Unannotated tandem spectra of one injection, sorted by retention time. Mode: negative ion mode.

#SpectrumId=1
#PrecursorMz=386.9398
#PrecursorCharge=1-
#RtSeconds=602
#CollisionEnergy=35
| Peak m/z | intensity |
| :--- | :--- |
| 273.0190 | 999 |
//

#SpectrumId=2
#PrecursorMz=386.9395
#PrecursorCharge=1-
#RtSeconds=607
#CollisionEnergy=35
| Peak m/z | intensity |
| :--- | :--- |
| 272.9418 | 999 |
//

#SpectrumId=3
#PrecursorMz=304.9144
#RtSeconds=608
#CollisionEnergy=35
| Peak m/z | intensity |
| :--- | :--- |
| 174.9147 | 999 |
| 260.9457 | 66 |
| 260.3109 | 28 |
| 131.0004 | 28 |
//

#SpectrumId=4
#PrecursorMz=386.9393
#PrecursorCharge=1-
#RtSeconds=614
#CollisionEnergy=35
| Peak m/z | intensity |
| :--- | :--- |
| 272.9656 | 999 |
//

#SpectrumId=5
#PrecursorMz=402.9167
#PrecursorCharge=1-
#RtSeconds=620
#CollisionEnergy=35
| Peak m/z | intensity |
| :--- | :--- |
| 288.8951 | 999 |
| 272.9844 | 46 |
//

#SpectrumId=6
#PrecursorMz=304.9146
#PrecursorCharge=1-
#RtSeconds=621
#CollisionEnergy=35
| Peak m/z | intensity |
| :--- | :--- |
| 174.9016 | 999 |
| 260.8587 | 239 |
| 158.9653 | 50 |
| 287.1255 | 38 |
| 130.9870 | 30 |
| 259.0233 | 28 |
| 277.0649 | 27 |
//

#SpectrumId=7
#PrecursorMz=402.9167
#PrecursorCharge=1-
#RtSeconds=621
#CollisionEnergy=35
| Peak m/z | intensity |
| :--- | :--- |
| 288.9392 | 999 |
| 291.0491 | 978 |
| 290.0190 | 256 |
| 359.0288 | 128 |
| 275.0590 | 63 |
| 387.0407 | 60 |
| 360.8047 | 35 |
| 386.0566 | 23 |
| 342.0407 | 22 |
//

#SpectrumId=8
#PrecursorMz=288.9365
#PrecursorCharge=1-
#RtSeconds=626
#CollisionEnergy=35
| Peak m/z | intensity |
| :--- | :--- |
| 174.8938 | 999 |
| 244.9261 | 269 |
| 159.0567 | 70 |
| 243.1679 | 47 |
| 271.2165 | 24 |
//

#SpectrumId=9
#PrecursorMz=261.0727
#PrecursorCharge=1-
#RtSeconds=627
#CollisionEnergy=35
| Peak m/z | intensity |
| :--- | :--- |
| 215.1535 | 999 |
| 232.9685 | 238 |
| 197.0862 | 47 |
| 216.9983 | 30 |
//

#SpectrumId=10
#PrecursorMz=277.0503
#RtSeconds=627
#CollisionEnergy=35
| Peak m/z | intensity |
| :--- | :--- |
| 231.0092 | 999 |
| 248.9855 | 249 |
| 156.9338 | 216 |
| 147.1361 | 161 |
| 229.0633 | 118 |
| 259.1064 | 91 |
| 232.9710 | 76 |
| 227.0656 | 69 |
| 175.0963 | 63 |
| 213.0647 | 49 |
//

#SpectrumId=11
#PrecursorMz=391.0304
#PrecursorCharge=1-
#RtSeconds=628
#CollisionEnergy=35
| Peak m/z | intensity |
| :--- | :--- |
| 174.8352 | 999 |
| 277.0912 | 437 |
| 345.0950 | 254 |
| 158.9963 | 166 |
| 373.1316 | 118 |
| 261.1289 | 87 |
| 306.9880 | 86 |
| 347.0579 | 74 |
| 130.8369 | 48 |
| 329.1827 | 35 |
//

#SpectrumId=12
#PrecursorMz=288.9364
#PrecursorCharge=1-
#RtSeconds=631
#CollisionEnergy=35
| Peak m/z | intensity |
| :--- | :--- |
| 174.9870 | 999 |
| 244.9900 | 326 |
| 158.9680 | 125 |
| 243.1450 | 68 |
| 131.0179 | 30 |
| 261.1408 | 28 |
| 271.1828 | 27 |
| 205.0407 | 22 |
//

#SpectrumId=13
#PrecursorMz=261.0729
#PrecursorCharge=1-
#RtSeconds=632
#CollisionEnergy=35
| Peak m/z | intensity |
| :--- | :--- |
| 215.1552 | 999 |
| 233.0554 | 249 |
| 175.0135 | 52 |
| 217.0526 | 46 |
| 196.9440 | 30 |
| 176.8264 | 24 |
| 146.9715 | 23 |
//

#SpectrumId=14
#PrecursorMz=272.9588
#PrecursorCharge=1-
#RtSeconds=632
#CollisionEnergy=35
| Peak m/z | intensity |
| :--- | :--- |
| 159.0052 | 999 |
| 228.9146 | 406 |
| 189.0485 | 60 |
| 114.9381 | 44 |
| 227.1552 | 31 |
//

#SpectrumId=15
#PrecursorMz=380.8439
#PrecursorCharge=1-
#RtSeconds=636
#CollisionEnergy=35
| Peak m/z | intensity |
| :--- | :--- |
| 128.8874 | 999 |
| 212.8106 | 927 |
| 297.3582 | 86 |
| 334.3824 | 84 |
| 335.3044 | 66 |
| 249.1964 | 65 |
| 215.0802 | 63 |
| 231.0834 | 52 |
| 191.0029 | 35 |
| 294.9795 | 34 |
//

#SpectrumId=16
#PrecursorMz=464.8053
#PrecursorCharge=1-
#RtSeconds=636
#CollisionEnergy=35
| Peak m/z | intensity |
| :--- | :--- |
| 380.6535 | 999 |
| 380.0223 | 390 |
| 212.9188 | 61 |
//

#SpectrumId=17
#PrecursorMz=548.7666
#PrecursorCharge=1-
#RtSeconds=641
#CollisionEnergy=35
| Peak m/z | intensity |
| :--- | :--- |
| 464.3785 | 999 |
| 380.7570 | 600 |
| 296.8087 | 208 |
| 380.1537 | 159 |
//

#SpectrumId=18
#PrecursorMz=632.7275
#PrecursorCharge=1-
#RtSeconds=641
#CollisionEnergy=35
| Peak m/z | intensity |
| :--- | :--- |
| 548.3619 | 999 |
| 464.5075 | 548 |
| 463.8466 | 117 |
| 296.8160 | 86 |
//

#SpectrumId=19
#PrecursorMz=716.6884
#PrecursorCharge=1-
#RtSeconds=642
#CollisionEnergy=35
| Peak m/z | intensity |
| :--- | :--- |
| 548.4999 | 999 |
| 632.2822 | 768 |
| 464.4327 | 472 |
| 547.8583 | 118 |
| 296.8000 | 63 |
| 631.1038 | 49 |
| 463.3654 | 26 |
//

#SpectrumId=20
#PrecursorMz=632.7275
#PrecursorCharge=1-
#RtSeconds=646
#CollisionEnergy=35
| Peak m/z | intensity |
| :--- | :--- |
| 548.3322 | 999 |
| 464.5173 | 442 |
| 463.8278 | 98 |
| 379.9280 | 61 |
//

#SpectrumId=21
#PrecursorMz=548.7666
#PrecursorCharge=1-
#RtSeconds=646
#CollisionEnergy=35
| Peak m/z | intensity |
| :--- | :--- |
| 464.4625 | 999 |
| 296.7654 | 192 |
| 463.7106 | 113 |
| 212.7559 | 20 |
//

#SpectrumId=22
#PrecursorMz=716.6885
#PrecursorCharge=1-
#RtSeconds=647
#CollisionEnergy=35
| Peak m/z | intensity |
| :--- | :--- |
| 548.2805 | 999 |
| 632.4012 | 435 |
| 464.4316 | 383 |
| 380.4131 | 303 |
| 631.7238 | 183 |
| 549.1059 | 25 |
| 630.4772 | 23 |
| 546.7011 | 20 |
//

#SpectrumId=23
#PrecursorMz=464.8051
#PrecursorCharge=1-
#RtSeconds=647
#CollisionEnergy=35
| Peak m/z | intensity |
| :--- | :--- |
| 380.4828 | 999 |
| 296.7881 | 262 |
//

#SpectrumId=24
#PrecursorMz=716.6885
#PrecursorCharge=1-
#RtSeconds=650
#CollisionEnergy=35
| Peak m/z | intensity |
| :--- | :--- |
| 548.4625 | 999 |
| 632.2371 | 803 |
| 464.3162 | 496 |
| 380.1771 | 226 |
| 546.5205 | 39 |
| 632.8959 | 25 |
//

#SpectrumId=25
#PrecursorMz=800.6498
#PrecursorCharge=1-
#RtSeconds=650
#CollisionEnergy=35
| Peak m/z | intensity |
| :--- | :--- |
| 548.3638 | 999 |
| 632.4266 | 863 |
| 716.2327 | 673 |
| 464.4310 | 519 |
| 380.4238 | 279 |
| 631.6437 | 186 |
| 547.7077 | 175 |
| 715.4654 | 138 |
| 296.6755 | 63 |
| 463.8295 | 40 |
//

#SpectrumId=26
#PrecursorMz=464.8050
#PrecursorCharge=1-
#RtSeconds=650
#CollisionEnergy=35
| Peak m/z | intensity |
| :--- | :--- |
| 380.6756 | 999 |
| 296.7561 | 275 |
| 380.0262 | 147 |
//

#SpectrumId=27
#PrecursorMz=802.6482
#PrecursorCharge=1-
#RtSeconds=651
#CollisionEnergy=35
| Peak m/z | intensity |
| :--- | :--- |
| 550.2748 | 999 |
| 634.3510 | 883 |
| 718.2675 | 871 |
| 548.3563 | 469 |
| 632.1496 | 440 |
| 633.5900 | 356 |
| 464.4302 | 283 |
| 466.5350 | 235 |
| 717.2470 | 189 |
| 716.1754 | 167 |
//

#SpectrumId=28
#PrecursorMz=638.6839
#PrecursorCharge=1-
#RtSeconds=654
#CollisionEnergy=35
| Peak m/z | intensity |
| :--- | :--- |
| 554.4267 | 999 |
| 470.5420 | 359 |
| 386.7450 | 28 |
//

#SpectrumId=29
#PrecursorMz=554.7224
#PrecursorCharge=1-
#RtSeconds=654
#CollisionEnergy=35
| Peak m/z | intensity |
| :--- | :--- |
| 386.7977 | 999 |
| 302.9035 | 99 |
| 471.2539 | 30 |
//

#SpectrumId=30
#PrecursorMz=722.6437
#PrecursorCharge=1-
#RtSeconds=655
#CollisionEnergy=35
| Peak m/z | intensity |
| :--- | :--- |
| 638.5262 | 999 |
| 554.4052 | 296 |
| 636.7181 | 139 |
| 586.5860 | 130 |
| 470.5371 | 123 |
| 637.8592 | 97 |
| 584.5145 | 43 |
| 678.7432 | 23 |
//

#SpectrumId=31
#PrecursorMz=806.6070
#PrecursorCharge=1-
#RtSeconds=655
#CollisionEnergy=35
| Peak m/z | intensity |
| :--- | :--- |
| 722.3911 | 999 |
| 638.3705 | 828 |
| 554.4349 | 219 |
| 721.6703 | 107 |
| 720.4344 | 32 |
//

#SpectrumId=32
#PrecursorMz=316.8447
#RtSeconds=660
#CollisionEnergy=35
| Peak m/z | intensity |
| :--- | :--- |
| 270.8308 | 999 |
| 232.9560 | 127 |
//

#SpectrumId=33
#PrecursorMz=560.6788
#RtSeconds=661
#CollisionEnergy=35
| Peak m/z | intensity |
| :--- | :--- |
| 476.6886 | 999 |
| 392.8710 | 21 |
//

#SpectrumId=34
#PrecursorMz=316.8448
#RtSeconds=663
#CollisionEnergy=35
| Peak m/z | intensity |
| :--- | :--- |
| 270.8879 | 999 |
| 232.9682 | 189 |
//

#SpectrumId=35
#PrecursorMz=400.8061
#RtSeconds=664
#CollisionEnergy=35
| Peak m/z | intensity |
| :--- | :--- |
| 309.0098 | 999 |
| 283.2636 | 421 |
| 315.8600 | 421 |
| 218.8767 | 313 |
| 332.8144 | 273 |
//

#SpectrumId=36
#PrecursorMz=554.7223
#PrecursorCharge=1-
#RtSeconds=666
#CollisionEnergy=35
| Peak m/z | intensity |
| :--- | :--- |
| 381.1660 | 999 |
| 445.0969 | 377 |
| 302.9628 | 274 |
| 471.2932 | 150 |
| 468.8065 | 107 |
| 271.1955 | 104 |
| 527.2853 | 81 |
| 380.1779 | 49 |
| 525.8204 | 45 |
| 387.2660 | 24 |
//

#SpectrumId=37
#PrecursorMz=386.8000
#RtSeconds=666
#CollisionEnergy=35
| Peak m/z | intensity |
| :--- | :--- |
| 302.8222 | 999 |
//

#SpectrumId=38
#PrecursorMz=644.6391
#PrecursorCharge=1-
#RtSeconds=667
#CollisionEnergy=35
| Peak m/z | intensity |
| :--- | :--- |
| 560.4841 | 999 |
| 476.8154 | 187 |
| 468.7069 | 39 |
| 470.7617 | 33 |
//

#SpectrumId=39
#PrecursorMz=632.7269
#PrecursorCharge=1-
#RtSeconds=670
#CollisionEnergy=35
| Peak m/z | intensity |
| :--- | :--- |
| 548.5443 | 999 |
| 464.2647 | 417 |
| 380.4631 | 259 |
| 547.8669 | 47 |
| 468.9753 | 32 |
| 465.0816 | 27 |
//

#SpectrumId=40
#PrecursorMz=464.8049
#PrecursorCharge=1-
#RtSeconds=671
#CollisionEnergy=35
| Peak m/z | intensity |
| :--- | :--- |
| 381.0667 | 999 |
| 380.4343 | 994 |
//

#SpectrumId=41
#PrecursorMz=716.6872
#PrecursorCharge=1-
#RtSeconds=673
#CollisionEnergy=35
| Peak m/z | intensity |
| :--- | :--- |
| 632.7969 | 999 |
| 548.7982 | 819 |
| 548.0397 | 729 |
| 632.1425 | 614 |
| 464.2816 | 598 |
| 550.4437 | 442 |
| 670.5294 | 252 |
| 580.4398 | 151 |
| 610.0466 | 121 |
| 555.0025 | 112 |
//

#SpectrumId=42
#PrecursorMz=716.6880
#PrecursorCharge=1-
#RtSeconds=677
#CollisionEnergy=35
| Peak m/z | intensity |
| :--- | :--- |
| 632.4064 | 999 |
| 548.6062 | 662 |
| 464.1279 | 355 |
| 633.0848 | 337 |
| 547.9993 | 279 |
| 550.6332 | 205 |
| 464.7385 | 169 |
| 470.4846 | 146 |
| 296.8707 | 110 |
| 542.7808 | 109 |
//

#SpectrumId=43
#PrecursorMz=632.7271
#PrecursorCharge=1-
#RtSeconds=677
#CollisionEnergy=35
| Peak m/z | intensity |
| :--- | :--- |
| 548.8291 | 999 |
| 464.3419 | 471 |
| 548.0443 | 219 |
| 296.8090 | 119 |
| 465.2400 | 99 |
| 560.4691 | 73 |
| 470.6809 | 68 |
| 488.3660 | 52 |
| 519.9511 | 41 |
| 515.9203 | 31 |
//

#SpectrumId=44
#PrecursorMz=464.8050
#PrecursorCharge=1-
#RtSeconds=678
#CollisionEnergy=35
| Peak m/z | intensity |
| :--- | :--- |
| 380.6755 | 999 |
| 296.7543 | 274 |
| 379.9394 | 113 |
//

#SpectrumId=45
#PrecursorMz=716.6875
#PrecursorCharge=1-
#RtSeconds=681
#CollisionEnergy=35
| Peak m/z | intensity |
| :--- | :--- |
| 632.5194 | 999 |
| 548.4034 | 598 |
| 464.4765 | 342 |
| 550.6564 | 318 |
| 380.4641 | 316 |
| 698.9692 | 242 |
| 670.7275 | 198 |
| 680.6556 | 120 |
| 331.1309 | 36 |
| 633.1920 | 28 |
//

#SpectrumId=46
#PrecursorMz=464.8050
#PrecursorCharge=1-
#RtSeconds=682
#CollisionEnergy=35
| Peak m/z | intensity |
| :--- | :--- |
| 380.6620 | 999 |
| 379.9961 | 171 |
//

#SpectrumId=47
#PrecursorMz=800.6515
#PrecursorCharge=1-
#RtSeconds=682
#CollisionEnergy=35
| Peak m/z | intensity |
| :--- | :--- |
| 716.0450 | 999 |
| 632.0194 | 664 |
| 548.5310 | 509 |
| 464.3685 | 423 |
| 547.9242 | 305 |
| 716.9420 | 194 |
| 714.4669 | 85 |
| 754.3834 | 80 |
| 632.6904 | 79 |
| 752.8263 | 71 |
//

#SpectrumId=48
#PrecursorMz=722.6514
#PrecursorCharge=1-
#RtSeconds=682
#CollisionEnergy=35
| Peak m/z | intensity |
| :--- | :--- |
| 676.4902 | 999 |
| 638.5777 | 960 |
| 592.5884 | 209 |
| 675.8798 | 203 |
| 554.5733 | 116 |
| 636.5993 | 101 |
| 662.3914 | 56 |
| 629.6901 | 22 |
//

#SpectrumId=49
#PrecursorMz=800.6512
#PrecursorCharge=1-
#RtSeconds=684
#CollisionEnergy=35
| Peak m/z | intensity |
| :--- | :--- |
| 548.3917 | 999 |
| 716.5040 | 856 |
| 632.3863 | 587 |
| 380.7053 | 247 |
| 463.8605 | 217 |
| 715.5591 | 174 |
| 754.5424 | 115 |
| 296.8531 | 58 |
| 642.8759 | 53 |
| 688.4487 | 39 |
//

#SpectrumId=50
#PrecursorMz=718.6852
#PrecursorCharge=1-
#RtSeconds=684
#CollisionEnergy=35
| Peak m/z | intensity |
| :--- | :--- |
| 634.4370 | 999 |
| 550.5617 | 583 |
| 548.5613 | 186 |
| 652.7644 | 133 |
| 382.9018 | 129 |
| 466.8345 | 125 |
| 464.7242 | 112 |
| 672.6145 | 86 |
| 632.1511 | 68 |
| 680.4905 | 45 |
//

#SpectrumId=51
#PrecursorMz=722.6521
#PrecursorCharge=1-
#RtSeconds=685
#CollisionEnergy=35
| Peak m/z | intensity |
| :--- | :--- |
| 676.4558 | 999 |
| 638.6091 | 716 |
| 592.5696 | 242 |
| 636.7221 | 105 |
| 554.8022 | 93 |
//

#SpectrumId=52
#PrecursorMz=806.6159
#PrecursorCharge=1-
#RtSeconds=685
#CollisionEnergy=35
| Peak m/z | intensity |
| :--- | :--- |
| 722.6635 | 999 |
| 638.3653 | 687 |
| 721.9470 | 538 |
| 720.4943 | 186 |
| 760.2010 | 78 |
| 636.6596 | 48 |
| 553.9579 | 24 |
| 788.7269 | 24 |
| 676.3524 | 21 |
//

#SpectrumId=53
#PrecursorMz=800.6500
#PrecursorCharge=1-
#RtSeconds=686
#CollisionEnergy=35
| Peak m/z | intensity |
| :--- | :--- |
| 716.4951 | 999 |
| 548.5175 | 405 |
| 632.3293 | 378 |
| 464.1099 | 198 |
| 380.1143 | 66 |
| 464.7314 | 55 |
| 725.7464 | 24 |
| 754.6815 | 22 |
//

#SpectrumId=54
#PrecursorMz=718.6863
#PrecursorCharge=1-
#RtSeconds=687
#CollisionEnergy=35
| Peak m/z | intensity |
| :--- | :--- |
| 634.4415 | 999 |
| 550.2073 | 447 |
| 672.5778 | 203 |
| 632.9919 | 157 |
| 466.3492 | 87 |
| 633.8360 | 86 |
| 548.5582 | 72 |
| 464.8551 | 64 |
| 700.9353 | 57 |
| 380.6661 | 46 |
//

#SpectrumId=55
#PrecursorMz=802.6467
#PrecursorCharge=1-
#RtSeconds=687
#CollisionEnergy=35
| Peak m/z | intensity |
| :--- | :--- |
| 718.3381 | 999 |
| 634.3503 | 490 |
| 548.4718 | 212 |
| 756.7519 | 117 |
| 550.5616 | 93 |
| 650.9840 | 70 |
| 463.5040 | 44 |
//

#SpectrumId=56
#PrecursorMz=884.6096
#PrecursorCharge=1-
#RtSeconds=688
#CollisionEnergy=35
| Peak m/z | intensity |
| :--- | :--- |
| 800.2562 | 999 |
| 716.3218 | 763 |
| 548.1957 | 407 |
| 632.3848 | 367 |
| 464.1284 | 100 |
| 548.8643 | 77 |
| 631.3967 | 65 |
| 714.3793 | 61 |
| 464.8517 | 60 |
| 797.6790 | 58 |
//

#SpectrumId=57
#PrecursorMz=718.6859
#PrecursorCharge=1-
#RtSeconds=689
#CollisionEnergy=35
| Peak m/z | intensity |
| :--- | :--- |
| 634.3898 | 999 |
| 466.4176 | 320 |
| 550.5879 | 307 |
| 549.9349 | 280 |
| 672.4570 | 124 |
| 464.5403 | 74 |
| 299.1386 | 61 |
| 547.9906 | 56 |
| 382.8525 | 43 |
| 588.7617 | 42 |
//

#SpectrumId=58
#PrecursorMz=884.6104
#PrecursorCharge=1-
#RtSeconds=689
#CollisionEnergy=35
| Peak m/z | intensity |
| :--- | :--- |
| 632.2855 | 999 |
| 716.1961 | 810 |
| 800.1458 | 304 |
| 548.0032 | 268 |
| 798.5762 | 222 |
| 698.4998 | 116 |
| 630.4252 | 98 |
| 800.7463 | 54 |
| 547.0200 | 42 |
| 380.7803 | 40 |
//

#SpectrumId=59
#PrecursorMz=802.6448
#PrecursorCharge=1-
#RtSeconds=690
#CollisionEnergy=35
| Peak m/z | intensity |
| :--- | :--- |
| 718.5375 | 999 |
| 632.3537 | 348 |
| 634.3426 | 226 |
| 550.0419 | 147 |
| 548.0209 | 140 |
| 466.8193 | 116 |
| 546.4156 | 96 |
| 716.8739 | 74 |
//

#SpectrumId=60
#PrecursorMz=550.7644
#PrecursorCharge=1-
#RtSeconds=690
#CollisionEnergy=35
| Peak m/z | intensity |
| :--- | :--- |
| 466.2631 | 999 |
| 382.6960 | 429 |
| 382.0415 | 277 |
| 467.2105 | 181 |
| 464.1961 | 162 |
| 465.0281 | 58 |
| 452.8890 | 47 |
//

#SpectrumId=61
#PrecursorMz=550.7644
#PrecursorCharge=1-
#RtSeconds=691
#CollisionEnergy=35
| Peak m/z | intensity |
| :--- | :--- |
| 466.4086 | 999 |
| 467.0276 | 244 |
| 380.6539 | 231 |
| 298.8210 | 172 |
| 464.4861 | 101 |
| 477.5720 | 88 |
| 504.3653 | 37 |
//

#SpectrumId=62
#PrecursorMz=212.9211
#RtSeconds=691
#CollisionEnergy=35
| Peak m/z | intensity |
| :--- | :--- |
| 128.9693 | 999 |
//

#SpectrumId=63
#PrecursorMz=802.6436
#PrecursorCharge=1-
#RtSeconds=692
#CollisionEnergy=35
| Peak m/z | intensity |
| :--- | :--- |
| 718.4330 | 999 |
| 632.4711 | 528 |
| 464.3629 | 374 |
| 634.3242 | 367 |
| 550.5606 | 129 |
| 518.4612 | 86 |
//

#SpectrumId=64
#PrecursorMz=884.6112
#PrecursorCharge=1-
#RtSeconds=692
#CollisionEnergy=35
| Peak m/z | intensity |
| :--- | :--- |
| 715.8961 | 999 |
| 632.0315 | 677 |
| 842.0589 | 446 |
| 548.4875 | 402 |
| 800.3459 | 378 |
| 799.5535 | 329 |
| 873.9092 | 122 |
| 844.3855 | 121 |
| 716.7801 | 58 |
//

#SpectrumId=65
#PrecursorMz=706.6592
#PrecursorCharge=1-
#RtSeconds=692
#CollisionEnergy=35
| Peak m/z | intensity |
| :--- | :--- |
| 538.5251 | 999 |
| 622.3812 | 951 |
| 537.7171 | 228 |
| 454.2321 | 193 |
| 620.2771 | 54 |
| 660.3685 | 36 |
| 464.3082 | 24 |
| 454.8485 | 21 |
//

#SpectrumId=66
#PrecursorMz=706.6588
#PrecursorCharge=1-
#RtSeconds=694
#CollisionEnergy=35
| Peak m/z | intensity |
| :--- | :--- |
| 538.4702 | 999 |
| 622.3549 | 957 |
| 454.5185 | 230 |
| 370.6555 | 207 |
| 621.5952 | 100 |
| 296.9562 | 29 |
| 620.2217 | 27 |
| 464.7109 | 22 |
//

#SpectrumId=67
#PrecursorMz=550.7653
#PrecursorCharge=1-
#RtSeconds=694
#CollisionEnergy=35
| Peak m/z | intensity |
| :--- | :--- |
| 466.3392 | 999 |
| 382.3840 | 525 |
| 464.3802 | 341 |
| 467.1060 | 191 |
| 353.8232 | 83 |
| 344.8867 | 53 |
| 476.8354 | 38 |
| 383.0980 | 26 |
| 298.8017 | 24 |
//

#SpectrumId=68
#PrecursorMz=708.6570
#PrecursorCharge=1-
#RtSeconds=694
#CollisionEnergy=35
| Peak m/z | intensity |
| :--- | :--- |
| 540.3286 | 999 |
| 624.4672 | 661 |
| 456.4393 | 267 |
| 538.5822 | 154 |
| 454.5134 | 107 |
| 623.8524 | 76 |
| 622.3611 | 73 |
| 372.3141 | 69 |
| 623.2357 | 24 |
| 372.9276 | 22 |
//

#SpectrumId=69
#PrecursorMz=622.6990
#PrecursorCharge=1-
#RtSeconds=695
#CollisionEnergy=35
| Peak m/z | intensity |
| :--- | :--- |
| 538.4757 | 999 |
| 454.4836 | 354 |
| 537.5955 | 54 |
| 286.8734 | 43 |
| 464.6886 | 39 |
//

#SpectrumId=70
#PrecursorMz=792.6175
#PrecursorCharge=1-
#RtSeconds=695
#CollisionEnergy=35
| Peak m/z | intensity |
| :--- | :--- |
| 708.3118 | 999 |
| 540.4400 | 967 |
| 624.1912 | 695 |
| 622.5829 | 239 |
| 708.9489 | 177 |
| 538.4088 | 125 |
| 624.9565 | 110 |
| 773.2939 | 85 |
| 568.7441 | 73 |
//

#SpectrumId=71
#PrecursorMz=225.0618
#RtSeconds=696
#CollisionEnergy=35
| Peak m/z | intensity |
| :--- | :--- |
| 178.9961 | 999 |
//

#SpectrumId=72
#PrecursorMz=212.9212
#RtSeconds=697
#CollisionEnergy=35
| Peak m/z | intensity |
| :--- | :--- |
| 128.9080 | 999 |
//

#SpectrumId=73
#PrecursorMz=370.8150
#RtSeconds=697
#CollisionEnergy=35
| Peak m/z | intensity |
| :--- | :--- |
| 287.1385 | 999 |
| 181.1884 | 210 |
| 295.0530 | 134 |
| 342.1338 | 132 |
| 205.2167 | 118 |
| 351.8210 | 100 |
| 353.0910 | 72 |
//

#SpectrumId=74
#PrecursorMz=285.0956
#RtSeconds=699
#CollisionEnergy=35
| Peak m/z | intensity |
| :--- | :--- |
| 211.0043 | 999 |
| 110.9276 | 673 |
| 247.0764 | 638 |
| 105.0550 | 480 |
| 198.1017 | 257 |
| 223.2545 | 221 |
| 200.9980 | 196 |
| 140.0277 | 156 |
| 135.1617 | 95 |
//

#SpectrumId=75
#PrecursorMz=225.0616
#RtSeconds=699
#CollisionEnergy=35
| Peak m/z | intensity |
| :--- | :--- |
| 178.9459 | 999 |
//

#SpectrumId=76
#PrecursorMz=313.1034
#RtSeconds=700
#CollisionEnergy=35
| Peak m/z | intensity |
| :--- | :--- |
| 228.9856 | 999 |
| 298.2365 | 891 |
| 295.0494 | 631 |
| 237.1703 | 624 |
| 162.9907 | 273 |
| 161.0907 | 260 |
| 133.1233 | 202 |
| 187.1193 | 191 |
| 239.1713 | 94 |
//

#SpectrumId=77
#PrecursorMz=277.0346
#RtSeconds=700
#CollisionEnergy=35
| Peak m/z | intensity |
| :--- | :--- |
| 133.0631 | 999 |
| 105.0493 | 283 |
| 114.9873 | 115 |
| 259.0775 | 106 |
| 193.1399 | 29 |
//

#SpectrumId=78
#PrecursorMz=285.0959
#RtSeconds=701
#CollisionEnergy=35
| Peak m/z | intensity |
| :--- | :--- |
| 105.0154 | 999 |
| 246.9798 | 925 |
| 112.9236 | 877 |
| 147.0155 | 555 |
| 201.1197 | 502 |
| 154.9332 | 389 |
| 210.9229 | 317 |
| 213.1842 | 262 |
| 249.1559 | 248 |
| 267.2176 | 197 |
//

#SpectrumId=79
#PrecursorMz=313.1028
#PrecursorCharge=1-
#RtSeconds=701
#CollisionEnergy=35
| Peak m/z | intensity |
| :--- | :--- |
| 295.1506 | 999 |
| 237.0786 | 985 |
| 225.1724 | 500 |
| 228.9110 | 429 |
| 297.9293 | 423 |
| 241.0820 | 374 |
| 268.1782 | 359 |
| 239.0004 | 303 |
| 276.9517 | 239 |
| 251.2370 | 219 |
//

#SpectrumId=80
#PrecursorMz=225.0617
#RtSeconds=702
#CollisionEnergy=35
| Peak m/z | intensity |
| :--- | :--- |
| 178.9912 | 999 |
| 147.0322 | 106 |
| 181.0585 | 29 |
| 207.2117 | 23 |
//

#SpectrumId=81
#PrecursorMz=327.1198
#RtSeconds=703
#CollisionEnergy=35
| Peak m/z | intensity |
| :--- | :--- |
| 309.1348 | 999 |
| 267.0386 | 674 |
| 111.1515 | 505 |
| 146.9992 | 274 |
| 191.1294 | 233 |
| 193.1548 | 218 |
| 184.1860 | 172 |
| 243.1646 | 163 |
| 283.1216 | 159 |
| 253.0680 | 136 |
//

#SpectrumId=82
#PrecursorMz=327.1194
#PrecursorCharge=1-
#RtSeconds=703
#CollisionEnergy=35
| Peak m/z | intensity |
| :--- | :--- |
| 147.0214 | 999 |
| 309.1805 | 981 |
| 192.8812 | 739 |
| 195.0448 | 705 |
| 289.2098 | 677 |
| 283.2954 | 634 |
| 133.1410 | 533 |
| 248.8980 | 449 |
| 157.0950 | 412 |
| 267.1726 | 319 |
//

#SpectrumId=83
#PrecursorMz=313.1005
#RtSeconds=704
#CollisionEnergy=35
| Peak m/z | intensity |
| :--- | :--- |
| 237.0133 | 999 |
| 241.2299 | 550 |
| 295.2756 | 322 |
| 229.1014 | 202 |
| 268.0327 | 165 |
| 298.1844 | 162 |
| 269.0009 | 116 |
| 271.1508 | 95 |
| 206.9282 | 88 |
| 240.1373 | 88 |
//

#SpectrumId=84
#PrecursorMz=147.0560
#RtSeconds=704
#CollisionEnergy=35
| Peak m/z | intensity |
| :--- | :--- |
| 128.9364 | 999 |
| 111.1268 | 56 |
//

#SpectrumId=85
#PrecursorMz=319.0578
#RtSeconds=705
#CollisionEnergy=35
| Peak m/z | intensity |
| :--- | :--- |
| 133.0741 | 999 |
| 147.0522 | 647 |
| 245.0026 | 559 |
| 115.0077 | 127 |
| 129.0907 | 48 |
| 247.0011 | 45 |
| 300.9966 | 44 |
//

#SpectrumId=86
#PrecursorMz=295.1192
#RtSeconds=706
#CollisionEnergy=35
| Peak m/z | intensity |
| :--- | :--- |
| 147.0972 | 999 |
| 221.1334 | 439 |
| 259.1686 | 110 |
| 110.9775 | 104 |
| 163.0499 | 103 |
| 247.1389 | 70 |
| 100.8563 | 63 |
| 277.2764 | 63 |
| 211.1268 | 60 |
| 227.0963 | 38 |
//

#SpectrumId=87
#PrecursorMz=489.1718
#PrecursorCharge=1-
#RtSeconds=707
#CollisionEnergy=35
| Peak m/z | intensity |
| :--- | :--- |
| 341.1926 | 999 |
| 147.0092 | 909 |
| 303.2462 | 23 |
| 178.8133 | 20 |
//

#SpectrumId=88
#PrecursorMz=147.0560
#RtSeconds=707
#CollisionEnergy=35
| Peak m/z | intensity |
| :--- | :--- |
| 128.9754 | 999 |
| 111.1102 | 57 |
//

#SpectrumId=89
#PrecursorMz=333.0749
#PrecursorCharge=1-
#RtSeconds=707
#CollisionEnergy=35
| Peak m/z | intensity |
| :--- | :--- |
| 147.0064 | 999 |
| 128.9831 | 103 |
| 153.0150 | 34 |
| 241.0891 | 24 |
//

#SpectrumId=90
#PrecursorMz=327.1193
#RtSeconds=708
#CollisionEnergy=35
| Peak m/z | intensity |
| :--- | :--- |
| 309.3624 | 999 |
| 195.0984 | 730 |
| 267.0370 | 643 |
| 251.2560 | 400 |
| 148.8535 | 346 |
| 141.0133 | 242 |
| 112.9232 | 148 |
| 151.0815 | 139 |
| 196.8008 | 114 |
| 265.2587 | 97 |
//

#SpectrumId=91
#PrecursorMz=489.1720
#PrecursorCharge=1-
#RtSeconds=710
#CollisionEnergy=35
| Peak m/z | intensity |
| :--- | :--- |
| 341.1235 | 999 |
| 147.0922 | 794 |
//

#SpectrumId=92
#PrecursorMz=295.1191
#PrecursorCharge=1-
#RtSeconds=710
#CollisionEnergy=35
| Peak m/z | intensity |
| :--- | :--- |
| 146.9897 | 999 |
| 108.8940 | 178 |
| 251.2466 | 89 |
| 235.1437 | 84 |
| 264.9879 | 38 |
| 280.2001 | 34 |
| 130.8591 | 30 |
| 169.0364 | 29 |
| 144.9810 | 22 |
| 133.0439 | 20 |
//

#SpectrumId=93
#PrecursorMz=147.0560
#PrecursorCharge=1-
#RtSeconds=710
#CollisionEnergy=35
| Peak m/z | intensity |
| :--- | :--- |
| 128.9449 | 999 |
| 110.9996 | 59 |
//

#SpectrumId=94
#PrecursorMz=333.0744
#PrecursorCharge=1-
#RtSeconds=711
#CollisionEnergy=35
| Peak m/z | intensity |
| :--- | :--- |
| 146.9957 | 999 |
| 128.9688 | 105 |
| 146.0996 | 73 |
| 241.0862 | 26 |
| 152.9150 | 25 |
//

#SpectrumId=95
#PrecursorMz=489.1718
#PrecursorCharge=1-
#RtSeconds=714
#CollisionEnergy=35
| Peak m/z | intensity |
| :--- | :--- |
| 341.1013 | 999 |
| 147.0238 | 831 |
| 237.1941 | 26 |
//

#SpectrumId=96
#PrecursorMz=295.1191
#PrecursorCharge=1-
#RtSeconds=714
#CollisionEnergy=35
| Peak m/z | intensity |
| :--- | :--- |
| 146.8940 | 999 |
| 129.1165 | 54 |
| 193.1615 | 54 |
| 233.1906 | 52 |
| 276.8551 | 48 |
| 243.1181 | 39 |
| 150.9904 | 37 |
| 251.0876 | 22 |
| 215.1891 | 22 |
| 148.8775 | 21 |
//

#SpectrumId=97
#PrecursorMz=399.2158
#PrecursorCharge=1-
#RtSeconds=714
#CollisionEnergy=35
| Peak m/z | intensity |
| :--- | :--- |
| 147.0565 | 999 |
| 128.9970 | 115 |
| 325.2164 | 28 |
//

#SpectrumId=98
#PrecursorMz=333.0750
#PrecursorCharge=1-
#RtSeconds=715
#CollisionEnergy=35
| Peak m/z | intensity |
| :--- | :--- |
| 146.9841 | 999 |
| 129.0044 | 94 |
| 146.0213 | 64 |
| 240.9737 | 26 |
| 314.9704 | 24 |
| 152.9984 | 23 |
//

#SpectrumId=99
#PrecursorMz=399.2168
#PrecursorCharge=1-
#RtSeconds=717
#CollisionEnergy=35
| Peak m/z | intensity |
| :--- | :--- |
| 146.9408 | 999 |
| 128.9574 | 106 |
| 325.0302 | 83 |
| 362.9274 | 51 |
| 259.2498 | 22 |
//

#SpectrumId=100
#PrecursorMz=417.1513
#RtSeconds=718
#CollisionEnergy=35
| Peak m/z | intensity |
| :--- | :--- |
| 269.0285 | 999 |
| 372.3986 | 155 |
| 329.0967 | 108 |
| 164.8137 | 108 |
| 333.1219 | 90 |
| 209.0703 | 56 |
//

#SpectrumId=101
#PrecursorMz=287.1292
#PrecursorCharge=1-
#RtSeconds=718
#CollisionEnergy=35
| Peak m/z | intensity |
| :--- | :--- |
| 147.0305 | 999 |
| 268.9357 | 82 |
| 129.0438 | 82 |
| 184.9362 | 61 |
| 251.2322 | 42 |
| 227.1005 | 34 |
| 124.8641 | 21 |
//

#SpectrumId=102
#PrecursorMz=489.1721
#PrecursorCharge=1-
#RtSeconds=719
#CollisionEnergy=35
| Peak m/z | intensity |
| :--- | :--- |
| 147.0870 | 999 |
| 342.2057 | 888 |
| 481.0852 | 375 |
| 341.2127 | 268 |
| 343.0309 | 211 |
| 280.8137 | 102 |
| 282.1231 | 96 |
| 149.9682 | 86 |
| 221.9946 | 70 |
//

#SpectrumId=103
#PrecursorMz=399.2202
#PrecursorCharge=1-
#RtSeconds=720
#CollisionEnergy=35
| Peak m/z | intensity |
| :--- | :--- |
| 147.1126 | 999 |
| 325.1563 | 300 |
| 192.7850 | 66 |
| 301.0988 | 48 |
| 147.9454 | 40 |
| 381.3211 | 25 |
| 195.1242 | 25 |
//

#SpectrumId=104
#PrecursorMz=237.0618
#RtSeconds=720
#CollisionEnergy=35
| Peak m/z | intensity |
| :--- | :--- |
| 86.9873 | 999 |
| 129.0536 | 415 |
| 218.9954 | 251 |
| 96.9785 | 24 |
//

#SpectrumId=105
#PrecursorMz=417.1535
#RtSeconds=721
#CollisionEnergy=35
| Peak m/z | intensity |
| :--- | :--- |
| 269.1897 | 999 |
| 333.0739 | 819 |
| 399.1679 | 728 |
| 147.1921 | 615 |
| 149.1675 | 338 |
| 193.1639 | 284 |
| 165.1636 | 281 |
| 371.3122 | 201 |
//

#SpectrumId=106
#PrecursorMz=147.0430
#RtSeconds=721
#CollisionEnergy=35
| Peak m/z | intensity |
| :--- | :--- |
| 128.9621 | 999 |
| 103.0121 | 44 |
| 110.9918 | 26 |
//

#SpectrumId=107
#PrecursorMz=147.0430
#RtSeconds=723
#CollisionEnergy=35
| Peak m/z | intensity |
| :--- | :--- |
| 128.9639 | 999 |
| 103.1228 | 55 |
//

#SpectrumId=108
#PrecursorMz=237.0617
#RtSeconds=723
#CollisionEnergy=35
| Peak m/z | intensity |
| :--- | :--- |
| 86.8910 | 999 |
| 128.9516 | 483 |
| 218.9875 | 287 |
//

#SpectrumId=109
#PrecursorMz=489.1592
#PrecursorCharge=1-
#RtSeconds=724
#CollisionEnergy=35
| Peak m/z | intensity |
| :--- | :--- |
| 341.1179 | 999 |
| 147.0069 | 916 |
| 179.0084 | 150 |
| 236.9834 | 75 |
| 280.7350 | 71 |
| 160.9157 | 51 |
| 221.0944 | 33 |
//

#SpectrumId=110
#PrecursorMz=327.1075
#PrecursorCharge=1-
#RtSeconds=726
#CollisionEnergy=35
| Peak m/z | intensity |
| :--- | :--- |
| 147.0068 | 999 |
| 128.9798 | 98 |
| 309.1974 | 25 |
//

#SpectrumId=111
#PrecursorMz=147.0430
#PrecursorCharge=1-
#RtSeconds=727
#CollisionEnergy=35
| Peak m/z | intensity |
| :--- | :--- |
| 128.9287 | 999 |
| 103.0099 | 73 |
//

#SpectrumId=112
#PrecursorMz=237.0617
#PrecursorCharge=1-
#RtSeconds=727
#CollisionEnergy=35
| Peak m/z | intensity |
| :--- | :--- |
| 87.0307 | 999 |
| 129.0314 | 425 |
| 219.0193 | 206 |
//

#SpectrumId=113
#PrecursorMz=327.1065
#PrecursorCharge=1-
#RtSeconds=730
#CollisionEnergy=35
| Peak m/z | intensity |
| :--- | :--- |
| 147.1100 | 999 |
| 129.0317 | 67 |
| 237.0832 | 56 |
| 291.1927 | 24 |
| 309.2271 | 22 |
//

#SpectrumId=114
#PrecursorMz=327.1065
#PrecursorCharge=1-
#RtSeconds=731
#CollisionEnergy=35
| Peak m/z | intensity |
| :--- | :--- |
| 146.9752 | 999 |
| 129.0049 | 62 |
//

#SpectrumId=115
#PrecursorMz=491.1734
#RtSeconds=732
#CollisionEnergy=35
| Peak m/z | intensity |
| :--- | :--- |
| 343.1339 | 999 |
| 147.0442 | 580 |
| 355.3054 | 27 |
//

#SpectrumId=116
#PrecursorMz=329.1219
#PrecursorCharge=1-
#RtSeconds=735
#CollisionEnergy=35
| Peak m/z | intensity |
| :--- | :--- |
| 146.9900 | 999 |
| 128.9703 | 59 |
//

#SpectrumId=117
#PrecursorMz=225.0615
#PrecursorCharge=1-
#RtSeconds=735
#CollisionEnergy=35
| Peak m/z | intensity |
| :--- | :--- |
| 181.0090 | 999 |
//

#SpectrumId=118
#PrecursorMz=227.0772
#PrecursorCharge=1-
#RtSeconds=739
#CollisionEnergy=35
| Peak m/z | intensity |
| :--- | :--- |
| 181.0225 | 999 |
//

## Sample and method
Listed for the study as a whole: Petroselinum crispum, blank sample
MS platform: LTQ-FT (Thermo Fisher Scientific)
Run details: organism: Petroselinum crispum; tissue: shoot; treatment: greenhouse grown, 15N labeled; cultivar: Paramount
Dataset: LC-MS analysis of parsley
